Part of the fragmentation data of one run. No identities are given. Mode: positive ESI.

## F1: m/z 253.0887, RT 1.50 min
59.064 52
114.953 5
116.968 78
134.980 7
152.989 4
195.035 100
253.089 7

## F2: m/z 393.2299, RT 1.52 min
113.134 6
115.076 10
149.023 100
167.032 11
195.035 9
209.125 5
251.185 33
251.210 9
269.199 9
320.191 12
333.182 10
333.195 16
352.267 12
358.052 4
358.207 10
375.261 6
376.221 11
376.256 54

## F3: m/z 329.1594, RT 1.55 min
57.076 8
111.011 17
129.017 34
139.005 21
147.085 8
157.010 24
171.074 7
185.081 19
187.111 100
195.039 9
199.112 15
213.076 25
217.039 12
227.143 19
259.156 10
269.171 21
269.197 33
329.157 11

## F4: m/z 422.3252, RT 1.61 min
135.111 3
140.004 4
158.016 3
185.076 6
195.035 3
281.294 4
302.194 3
321.169 18
324.998 4
331.163 9
345.018 5
363.251 88
404.234 7
404.272 11
405.237 19
405.305 5
422.322 100

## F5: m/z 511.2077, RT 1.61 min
146.871 4
148.888 3
232.982 14
232.998 3
317.178 41
454.328 3
454.352 3
476.117 3
511.208 100

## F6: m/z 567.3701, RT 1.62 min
195.035 8
331.009 1
370.213 3
371.065 3
372.059 2
373.053 3
373.270 14
373.316 3
506.204 21
507.121 4
507.149 6
507.235 2
509.288 1
565.544 1
567.370 100

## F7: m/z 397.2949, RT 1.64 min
59.066 8
115.090 3
121.067 8
133.095 13
149.020 32
149.041 12
150.025 13
165.106 6
187.108 13
267.181 4
271.152 26
277.025 8
355.186 9
379.286 14
379.302 7
380.221 24
397.296 100

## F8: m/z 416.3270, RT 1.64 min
120.078 16
122.102 12
135.034 13
150.055 34
152.056 100
166.087 39
272.158 25
273.165 25
312.222 13
314.980 13
356.070 14
366.314 57
366.340 29
370.295 29
375.175 29
375.203 14
398.311 11
399.312 15

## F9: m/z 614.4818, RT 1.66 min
133.086 3
174.091 1
177.115 4
184.073 1
221.136 2
231.198 3
309.198 2
315.292 1
386.264 4
415.249 7
496.348 2
497.338 2
497.365 2
517.313 4
597.370 3
597.453 14
597.483 5
614.484 100

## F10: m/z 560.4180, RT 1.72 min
133.086 7
162.955 12
177.111 5
184.075 15
305.250 8
349.274 4
388.261 6
403.232 6
439.193 34
443.268 6
500.244 32
501.235 36
502.346 6
504.282 8
517.265 5
519.241 5
543.387 35
560.417 100

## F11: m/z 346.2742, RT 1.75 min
88.077 2
93.073 2
98.988 4
100.074 5
100.089 3
118.088 3
119.084 6
121.017 6
142.082 2
160.095 3
328.267 7
328.287 41
329.264 7
346.278 100

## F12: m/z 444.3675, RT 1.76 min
85.030 8
413.738 3
414.239 12
426.344 4
444.368 100

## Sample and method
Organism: Rattus norvegicus
Study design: Plasma from obese breast cancer survivors in a clinical weight loss study (low carbohydrate or low fat diet) was profiled by LC-MS, alongside rat plasma and mammary fat pad tissue from a parallel weight loss model.
Material: mammary gland fat pad
Method: QTOF positive mode
Title: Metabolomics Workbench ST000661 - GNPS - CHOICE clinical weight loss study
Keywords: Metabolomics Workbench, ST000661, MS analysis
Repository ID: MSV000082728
